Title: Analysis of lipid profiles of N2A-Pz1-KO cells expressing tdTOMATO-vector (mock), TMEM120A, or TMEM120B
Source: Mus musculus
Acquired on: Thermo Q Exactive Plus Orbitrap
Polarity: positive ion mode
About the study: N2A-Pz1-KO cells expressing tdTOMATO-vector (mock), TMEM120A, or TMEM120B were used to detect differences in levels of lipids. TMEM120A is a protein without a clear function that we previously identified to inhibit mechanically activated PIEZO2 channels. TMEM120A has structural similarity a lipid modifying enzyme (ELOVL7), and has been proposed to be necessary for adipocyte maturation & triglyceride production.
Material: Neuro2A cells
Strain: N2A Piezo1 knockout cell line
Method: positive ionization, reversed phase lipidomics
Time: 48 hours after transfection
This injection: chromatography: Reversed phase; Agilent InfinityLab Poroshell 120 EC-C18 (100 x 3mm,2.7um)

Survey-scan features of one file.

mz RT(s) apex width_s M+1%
907.5295 751 2.9e6 12 48
675.5427 752 9.6e6 12 41
882.5691 753 4.1e6 28 53
464.3730 753 2.9e6 22 -
570.5466 753 2.7e6 11 38
594.4722 753 2.3e6 12 36
759.5865 754 4.6e6 12 42
780.5374 755 1.4e7 28 46
678.5059 756 5.6e7 13 40
700.4877 756 4.2e6 11 39
339.2889 756 3.4e6 17 26
522.5966 757 4.0e6 13 -
608.4642 758 8.2e6 14 37
792.5738 758 6.6e6 16 48
775.5473 758 4.2e6 14 47
797.5291 759 2.5e6 14 45
757.5367 759 2.0e6 13 -
878.5743 760 2.5e6 19 52
854.5739 762 8.0e6 11 44
342.3360 762 5.6e6 11 24
703.5645 762 2.3e6 14 18
859.5294 763 2.3e6 8 44
701.5581 765 2.2e7 14 43
807.5563 765 3.5e6 23 -
577.5183 766 9.0e6 13 41
885.5451 767 5.1e6 14 54
726.5031 767 3.0e6 11 46
704.5213 768 8.2e7 13 42
880.5897 768 2.7e7 15 50
603.5339 768 1.3e7 16 43
806.5529 768 7.8e6 23 -
340.3568 768 2.7e6 14 30
749.5317 768 2.3e6 13 43
762.5268 768 2.2e7 15 46
766.5581 768 1.3e7 14 44
689.5583 768 1.3e7 12 -
863.5632 768 9.8e6 16 50
750.5631 768 2.4e6 14 -
801.5967 770 3.3e6 14 47
690.5617 771 5.5e6 12 23
928.5896 771 2.1e6 12 51
904.5897 772 4.6e7 12 52
627.5339 772 1.6e7 12 41
887.5634 772 1.3e7 12 53
429.3722 772 9.7e6 11 32
240.2681 772 7.7e6 9 21
909.5448 772 5.7e6 12 49
692.5218 772 5.6e6 20 -
706.9338 772 2.6e6 9 75
778.5370 772 1.9e6 12 54
554.4409 774 2.7e6 11 34
754.5372 775 6.1e6 12 46
832.5692 775 2.1e6 19 56
568.4566 776 5.1e6 10 33
668.6179 776 2.4e6 12 46
730.5370 777 4.9e7 13 45
836.5424 777 1.6e7 13 57
788.5425 777 1.2e7 16 50
812.5424 777 5.6e6 13 53
664.5268 777 3.9e6 11 41
666.5060 778 5.6e6 14 35
569.5609 778 1.3e7 12 38
930.6056 778 2.8e6 13 56
551.5028 778 2.4e6 15 38
810.5750 780 5.7e6 18 21
804.5528 780 2.2e6 12 58
538.5188 780 1.9e6 10 35
693.5252 781 2.3e6 21 -
447.3463 782 8.3e6 11 29
748.5474 782 2.1e6 14 50
718.5367 783 9.2e6 16 43
550.6279 783 4.6e6 13 -
534.4512 783 2.5e6 11 42
830.5514 783 2.0e6 17 52
838.5582 783 1.2e7 14 56
725.5554 783 8.4e6 9 36
703.5742 784 2.5e8 11 44
808.5686 784 4.6e7 18 49
266.2837 784 4.5e6 9 18
690.5428 785 3.4e6 15 50
873.5840 786 2.2e6 9 49
911.5610 786 2.1e6 15 56
906.6052 787 1.8e7 14 56
629.5496 787 7.5e6 11 45
781.5561 787 4.8e6 15 25
1409.1040 787 3.2e6 8 84
1514.0989 787 2.4e6 8 97
889.5793 787 6.0e6 14 58
706.5370 788 2.8e8 12 43
882.6053 788 1.8e7 12 56
865.5787 788 9.4e6 12 47
728.5188 788 8.1e6 9 47
1412.0673 788 7.9e6 7 80
766.5943 789 1.9e7 10 42
834.5842 789 1.5e7 18 53
756.5526 789 1.2e7 18 51
744.5524 789 4.9e6 15 51
814.5584 790 5.0e6 16 50
738.6453 791 2.2e7 11 44
605.5496 792 1.3e7 14 41
